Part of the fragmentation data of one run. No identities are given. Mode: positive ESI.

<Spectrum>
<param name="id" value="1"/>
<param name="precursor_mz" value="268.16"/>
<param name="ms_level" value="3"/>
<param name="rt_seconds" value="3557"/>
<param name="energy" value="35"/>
<masses>212.071 252.079</masses>
<heights>100 6</heights>
</Spectrum>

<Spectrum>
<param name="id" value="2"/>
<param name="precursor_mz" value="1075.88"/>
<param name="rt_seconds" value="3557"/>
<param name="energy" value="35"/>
<masses>995.165 1045.433 1055.924 1035.169 598.844 1057.031 746.237 1063.775 930.988 1020.793 931.906 523.148 489.443 627.872 1031.440 637.059 978.691 756.285 754.474 1059.014 767.004 315.115 711.506 481.418 721.493</masses>
<heights>100 69 63 57 41 37 36 27 26 22 21 21 21 20 20 20 16 12 12 11 10 9 7 7 6</heights>
</Spectrum>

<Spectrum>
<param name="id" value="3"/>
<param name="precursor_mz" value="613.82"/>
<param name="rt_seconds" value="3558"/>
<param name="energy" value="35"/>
<masses>579.356 605.872 500.976 596.651 267.094 199.053 396.977 541.376 571.267 400.158 516.052 595.456 257.276 438.427 523.152 447.151 567.218 516.971 407.489 385.361 479.314</masses>
<heights>100 47 29 27 23 23 21 17 15 13 13 13 12 12 12 11 9 8 7 7 7</heights>
</Spectrum>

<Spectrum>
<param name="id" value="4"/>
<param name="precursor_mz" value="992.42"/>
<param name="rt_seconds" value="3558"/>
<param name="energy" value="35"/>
<masses>958.539 937.914 913.028 956.668 697.700 864.057 981.026 807.581 938.677 849.832 455.227 886.664 563.453 367.222 666.867 957.313 953.284 899.970 878.711 931.181</masses>
<heights>100 31 27 27 25 15 13 12 10 9 8 6 6 6 5 5 4 4 4 3</heights>
</Spectrum>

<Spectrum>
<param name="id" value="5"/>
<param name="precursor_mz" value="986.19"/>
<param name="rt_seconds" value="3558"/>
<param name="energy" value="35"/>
<masses>941.775 962.759 963.605 725.698 969.330 867.870 730.610 897.260 959.428 346.187 966.453 719.620 860.784 839.294 935.862 626.650 965.766 742.229 960.045 829.923 868.766 971.029 441.136 840.236 879.156 673.360 548.456 949.729 911.150 450.229 837.843 852.838 792.496 886.574 827.735 461.362</masses>
<heights>100 93 64 56 39 37 36 31 31 31 26 19 17 16 15 14 14 13 13 12 12 11 9 8 7 7 7 5 5 5 5 5 4 4 4 3</heights>
</Spectrum>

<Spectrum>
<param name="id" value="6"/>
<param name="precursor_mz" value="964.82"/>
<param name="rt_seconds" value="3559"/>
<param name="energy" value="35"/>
<masses>948.714 955.913 324.156 960.771 748.105 892.628 663.481</masses>
<heights>100 92 60 41 26 25 15</heights>
</Spectrum>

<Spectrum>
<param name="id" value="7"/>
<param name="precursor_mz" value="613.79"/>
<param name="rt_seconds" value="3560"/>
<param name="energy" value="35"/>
<masses>595.271 459.729 578.084 576.906 404.832 443.802 267.154 541.865 411.224 397.312 525.479 587.219 349.024 562.443 276.889 392.327 567.287 281.201 590.690</masses>
<heights>100 71 49 38 35 30 23 22 21 20 18 17 17 17 14 13 8 7 6</heights>
</Spectrum>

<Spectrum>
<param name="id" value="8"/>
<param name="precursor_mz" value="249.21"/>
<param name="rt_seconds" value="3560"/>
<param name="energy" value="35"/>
<masses>172.936 114.889 230.936 116.953</masses>
<heights>100 30 18 4</heights>
</Spectrum>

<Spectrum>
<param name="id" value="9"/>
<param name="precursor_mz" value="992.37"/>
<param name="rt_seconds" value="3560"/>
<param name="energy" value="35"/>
<masses>908.831 942.528 836.127 888.005 719.841 836.824 977.625 883.454 974.076 777.467 905.579 950.560 882.620 898.509 943.709 806.780 858.937 437.186 633.183 548.357 884.679 673.010 895.113 899.473 621.526 940.938 751.473 737.004 637.421 732.185 956.687 865.976 537.450 784.864</masses>
<heights>100 96 89 75 68 63 54 51 45 44 44 42 41 39 38 37 35 33 27 27 27 25 21 20 18 18 16 15 14 14 13 12 11 6</heights>
</Spectrum>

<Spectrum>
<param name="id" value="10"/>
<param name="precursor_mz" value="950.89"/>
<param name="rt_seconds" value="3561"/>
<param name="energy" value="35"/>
<masses>883.518 444.204 668.437 558.455 923.971 791.222 884.492 604.271</masses>
<heights>100 19 18 13 10 10 9 8</heights>
</Spectrum>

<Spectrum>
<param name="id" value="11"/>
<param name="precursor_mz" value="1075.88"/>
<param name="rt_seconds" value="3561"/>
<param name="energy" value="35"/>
<masses>1031.723 1055.138 897.031 559.136 841.828 864.792 1013.708 547.871 647.394 900.925 461.380 1026.526 868.039 1017.764 919.573 1038.006 978.192</masses>
<heights>100 54 43 36 35 32 29 28 25 24 20 17 14 12 10 9 9</heights>
</Spectrum>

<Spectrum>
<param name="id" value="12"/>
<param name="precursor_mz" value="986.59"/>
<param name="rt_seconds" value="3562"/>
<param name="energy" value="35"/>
<masses>965.576 966.310 900.210 913.607 870.756 939.897 725.869 918.365 969.786 941.862 903.476 742.403 754.568 827.257 548.379 529.197 898.657 881.893 677.860 896.759 930.505 861.208 672.306 984.453 866.799 949.595 977.793 971.617 884.897 786.228 792.206 624.431 633.362 969.049 967.763 970.817</masses>
<heights>100 35 34 32 31 29 28 26 25 23 21 20 20 18 18 18 17 15 14 13 12 11 10 9 9 9 8 8 7 7 7 7 6 6 6 6</heights>
</Spectrum>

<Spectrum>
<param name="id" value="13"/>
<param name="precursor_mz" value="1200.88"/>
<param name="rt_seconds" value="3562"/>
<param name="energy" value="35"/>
<masses>1062.824 1131.782 1183.076 433.352 1070.835</masses>
<heights>100 95 80 71 48</heights>
</Spectrum>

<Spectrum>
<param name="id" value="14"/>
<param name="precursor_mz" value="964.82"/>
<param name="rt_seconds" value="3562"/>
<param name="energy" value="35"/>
<masses>950.127 771.476 890.085 946.878 633.519 838.266 890.761 625.348 770.581 634.769 951.073 868.748 936.772</masses>
<heights>100 92 73 62 55 52 49 44 35 28 24 18 15</heights>
</Spectrum>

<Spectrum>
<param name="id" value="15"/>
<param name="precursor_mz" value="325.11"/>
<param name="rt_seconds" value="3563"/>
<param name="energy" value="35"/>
<masses>268.132 269.183 307.209 290.140 288.975 211.975</masses>
<heights>100 52 9 5 4 4</heights>
</Spectrum>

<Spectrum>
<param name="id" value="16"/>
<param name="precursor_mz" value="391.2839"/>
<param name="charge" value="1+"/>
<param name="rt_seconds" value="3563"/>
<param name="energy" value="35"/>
<masses>148.963 279.968 374.263 167.116 261.312 357.097 150.085 279.177 375.064 383.374 220.773 361.162 350.848 199.148 167.805 179.042 347.400 329.229 139.132 362.148 155.086 317.850 207.025 339.058 298.142 125.055</masses>
<heights>100 93 74 71 67 64 50 42 38 38 33 27 23 20 19 18 18 18 17 14 13 12 9 9 7 6</heights>
</Spectrum>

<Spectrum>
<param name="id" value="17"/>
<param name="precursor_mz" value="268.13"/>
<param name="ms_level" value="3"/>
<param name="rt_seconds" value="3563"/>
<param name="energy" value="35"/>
<masses>212.135</masses>
<heights>100</heights>
</Spectrum>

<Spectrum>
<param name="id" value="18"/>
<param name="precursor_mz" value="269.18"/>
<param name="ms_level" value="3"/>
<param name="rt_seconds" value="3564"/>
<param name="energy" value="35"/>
<masses>213.067 212.053 253.139</masses>
<heights>100 18 5</heights>
</Spectrum>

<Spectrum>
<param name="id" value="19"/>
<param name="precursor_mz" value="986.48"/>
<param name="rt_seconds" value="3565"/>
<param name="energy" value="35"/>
<masses>969.362 965.175 967.075 918.754 941.712 937.803 961.851 866.733 856.091 957.644 805.600 731.840 742.551 881.251 870.467 576.006 916.217 864.690 711.550 441.384 743.264 966.250 636.545 694.915 548.100 754.984 725.570 868.938 862.528 820.138 898.665 751.532 769.506 863.224 930.594 906.863</masses>
<heights>100 89 80 79 72 53 47 44 42 41 33 32 31 30 30 29 27 26 23 23 22 20 19 18 18 18 18 17 16 16 16 16 15 13 11 11</heights>
</Spectrum>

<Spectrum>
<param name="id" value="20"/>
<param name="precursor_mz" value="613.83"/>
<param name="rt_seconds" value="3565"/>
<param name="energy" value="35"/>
<masses>595.683 604.098 570.403 546.818 596.414 449.059 567.297 599.069 343.263</masses>
<heights>100 96 64 61 54 48 42 41 39</heights>
</Spectrum>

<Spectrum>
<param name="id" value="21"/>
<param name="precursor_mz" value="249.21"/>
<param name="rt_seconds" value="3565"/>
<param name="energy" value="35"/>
<masses>172.911 230.999 114.909 116.872 175.032 193.185</masses>
<heights>100 24 23 12 5 3</heights>
</Spectrum>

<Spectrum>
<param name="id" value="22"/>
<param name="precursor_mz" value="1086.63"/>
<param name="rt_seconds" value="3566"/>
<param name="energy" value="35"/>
<masses>1074.150 1071.193 714.340 958.654 428.022 1072.268 1056.189</masses>
<heights>100 76 64 56 13 12 8</heights>
</Spectrum>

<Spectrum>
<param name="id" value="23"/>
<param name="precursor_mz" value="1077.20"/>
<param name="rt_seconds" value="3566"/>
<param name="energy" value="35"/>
<masses>1049.923 400.059 1035.744 963.688 759.316 978.907 968.331</masses>
<heights>100 98 51 45 32 28 21</heights>
</Spectrum>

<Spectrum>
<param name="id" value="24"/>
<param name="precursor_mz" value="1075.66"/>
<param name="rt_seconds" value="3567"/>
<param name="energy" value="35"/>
<masses>1055.162 1057.427 891.358 864.539 821.912 937.448 685.274</masses>
<heights>100 25 18 17 13 11 11</heights>
</Spectrum>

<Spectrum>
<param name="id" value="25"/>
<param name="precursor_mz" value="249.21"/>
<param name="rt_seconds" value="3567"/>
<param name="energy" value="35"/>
<masses>173.006 114.838 231.043 174.930 191.055 116.990 213.089 221.045 101.019</masses>
<heights>100 42 20 18 7 5 4 3 3</heights>
</Spectrum>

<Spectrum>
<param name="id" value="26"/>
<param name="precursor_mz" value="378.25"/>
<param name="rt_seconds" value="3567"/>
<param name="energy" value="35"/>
<masses>361.030 360.344 289.230 290.848 350.380 329.117 132.929 189.147 111.007 144.975 215.823 332.317 342.853 179.152 181.023 193.238 205.192 163.064 128.891 319.360 150.905 217.079 171.137 149.073 334.302 313.942 137.131 164.928 219.130 341.737 141.137 146.875 362.111</masses>
<heights>100 77 58 28 24 23 23 22 18 18 17 16 16 16 15 13 12 12 12 11 11 11 11 10 10 9 9 8 7 6 5 5 5</heights>
</Spectrum>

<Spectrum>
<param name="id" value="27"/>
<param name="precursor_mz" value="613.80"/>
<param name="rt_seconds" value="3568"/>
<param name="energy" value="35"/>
<masses>595.044 577.115 553.507 394.309 565.126 571.037 205.150 567.890 431.294 596.028 457.281 599.109 576.003</masses>
<heights>100 57 52 36 29 27 23 22 18 14 9 8 8</heights>
</Spectrum>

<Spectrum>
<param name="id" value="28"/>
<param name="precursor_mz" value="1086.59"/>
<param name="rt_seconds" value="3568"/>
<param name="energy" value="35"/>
<masses>925.818 1057.338 807.656 1049.638 929.345 455.542 1058.258 954.562 819.713</masses>
<heights>100 99 58 24 18 18 11 10 7</heights>
</Spectrum>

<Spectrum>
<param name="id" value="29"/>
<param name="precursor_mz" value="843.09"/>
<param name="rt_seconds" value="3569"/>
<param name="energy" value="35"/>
<masses>447.455 824.716 600.321 791.957 415.510</masses>
<heights>100 18 14 10 9</heights>
</Spectrum>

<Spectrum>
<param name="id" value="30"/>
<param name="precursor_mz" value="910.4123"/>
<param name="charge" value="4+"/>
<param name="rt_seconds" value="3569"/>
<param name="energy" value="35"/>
<masses>1858.090 1926.473 1918.713 1999.219 1950.570 1954.648 1990.648 1915.929 1859.690 966.084 1981.087 1936.462 1909.677 1956.437 1818.024 856.403 1958.742 1997.406 1996.415 969.090 1097.817 1008.057 1991.620 1982.857 1793.238 1992.250 1128.552 1883.506 1066.340 1940.394 1150.917 1977.845 1122.180 1934.335 1148.174 1125.131</masses>
<heights>100 91 89 74 58 57 50 48 45 44 38 37 30 29 26 25 24 24 22 20 20 20 20 19 19 18 17 16 15 15 14 14 13 13 12 12</heights>
</Spectrum>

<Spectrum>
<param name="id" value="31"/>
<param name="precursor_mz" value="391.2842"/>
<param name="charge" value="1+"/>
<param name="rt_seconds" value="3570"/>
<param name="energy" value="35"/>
<masses>149.000 149.887 374.272 167.017 321.320 375.010 280.031 278.980 316.076 260.800 155.112 371.711 185.047 360.961 168.073 169.190 307.061 207.028 343.013 272.012 213.173 349.943 274.925 229.145 314.168 332.349 328.935 135.155 316.746 143.160 165.181 357.294 347.316 247.065 141.001 110.988</masses>
<heights>100 77 73 56 46 44 37 32 23 22 19 15 14 13 13 13 13 12 12 12 11 11 10 10 9 8 8 7 7 7 6 6 6 6 5 5</heights>
</Spectrum>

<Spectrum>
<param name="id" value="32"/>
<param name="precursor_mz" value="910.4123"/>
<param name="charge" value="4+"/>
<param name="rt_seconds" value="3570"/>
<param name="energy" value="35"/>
<masses>1974.942 1990.350 1991.507 1936.189 1977.864 1964.989 1954.772 1958.164 1993.987 1983.957 1979.142 1961.452 965.627 1902.634 948.357 1994.941 1104.871 1931.789 1930.158 1984.841 993.215 1205.059 1892.688 1945.295 1997.172 1923.816 1151.458 1951.269 770.413 957.071 1868.950 1922.116 1971.698 1811.458 1973.258 771.984</masses>
<heights>100 98 68 67 62 60 57 48 46 46 45 39 38 35 32 31 30 30 25 24 23 23 23 22 21 21 21 21 19 18 18 17 17 16 15 15</heights>
</Spectrum>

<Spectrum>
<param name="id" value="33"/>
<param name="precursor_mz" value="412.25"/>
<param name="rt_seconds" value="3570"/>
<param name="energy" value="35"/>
<masses>394.381 184.094</masses>
<heights>100 19</heights>
</Spectrum>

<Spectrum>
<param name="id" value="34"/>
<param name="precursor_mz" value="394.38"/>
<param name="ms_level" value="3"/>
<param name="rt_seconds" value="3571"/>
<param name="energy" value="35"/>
<masses>335.263 155.074 255.688 163.011</masses>
<heights>100 6 3 3</heights>
</Spectrum>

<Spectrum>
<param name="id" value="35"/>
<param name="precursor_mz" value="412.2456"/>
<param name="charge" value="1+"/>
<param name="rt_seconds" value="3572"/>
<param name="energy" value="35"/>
<masses>394.323 184.045</masses>
<heights>100 27</heights>
</Spectrum>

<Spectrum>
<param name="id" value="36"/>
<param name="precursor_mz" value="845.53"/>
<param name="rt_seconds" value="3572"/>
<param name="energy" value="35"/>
<masses>763.059 788.926 756.716 834.636 415.475 717.340 598.282 781.391 729.365 659.330 673.814 819.516 305.277 818.210 782.996</masses>
<heights>100 23 21 21 17 15 12 10 9 8 6 5 4 4 4</heights>
</Spectrum>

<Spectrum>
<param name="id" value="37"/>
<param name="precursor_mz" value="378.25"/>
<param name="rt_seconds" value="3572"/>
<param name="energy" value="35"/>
<masses>360.397 361.144 195.049 289.046 337.101 160.892 325.176 343.242 353.978 136.958 207.026 142.843 336.117 191.065 254.805 257.838 205.119 231.119 295.184 209.228 139.182 176.787 346.842 239.209 126.879 152.967 144.814 123.164 151.944 113.113 273.287 201.224 286.858</masses>
<heights>100 27 22 21 19 18 18 17 11 9 9 8 8 7 7 6 5 5 5 5 5 5 5 5 4 4 4 3 3 3 3 3 3</heights>
</Spectrum>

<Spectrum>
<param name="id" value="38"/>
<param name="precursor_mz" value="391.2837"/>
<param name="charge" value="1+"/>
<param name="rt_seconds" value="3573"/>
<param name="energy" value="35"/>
<masses>149.020 374.219 280.062 279.122 150.043 166.881 343.132 325.347 269.261 329.107 356.931 154.978 168.003 180.986 328.056 179.170 281.119 261.827 183.165 318.143 375.401 376.972 273.266 140.964 348.065 224.890 364.919 259.717 151.052 333.208 199.009 193.052 168.931 208.235 118.838 161.061</masses>
<heights>100 65 46 38 37 22 20 20 16 16 16 11 11 10 10 10 10 9 9 9 8 7 7 7 6 6 6 6 5 5 5 4 4 4 4 4</heights>
</Spectrum>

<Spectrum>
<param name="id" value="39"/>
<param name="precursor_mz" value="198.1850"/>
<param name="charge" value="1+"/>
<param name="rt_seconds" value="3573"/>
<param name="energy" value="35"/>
<masses>97.030 121.063 92.945 180.202 111.065 114.031 83.000 156.109 106.943 94.992 135.082 68.891 85.924 128.164 100.031 80.927 125.139 156.900 181.211 110.109 123.071 71.888 138.893 184.963 83.870 84.906 112.027 79.104 135.853</masses>
<heights>100 82 78 71 69 56 53 49 48 36 36 31 28 28 25 25 24 22 21 19 19 13 10 9 9 9 9 7 5</heights>
</Spectrum>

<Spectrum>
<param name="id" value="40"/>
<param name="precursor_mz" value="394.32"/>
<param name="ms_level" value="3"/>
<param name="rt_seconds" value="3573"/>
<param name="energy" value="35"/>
<masses>335.185 162.989 376.444 199.173</masses>
<heights>100 5 4 4</heights>
</Spectrum>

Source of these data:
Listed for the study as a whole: food metagenome, blank sample
Acquired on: LTQ-FT (Thermo Fisher Scientific)
Run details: organism: food metagenome; food: Liquid milk
Dataset: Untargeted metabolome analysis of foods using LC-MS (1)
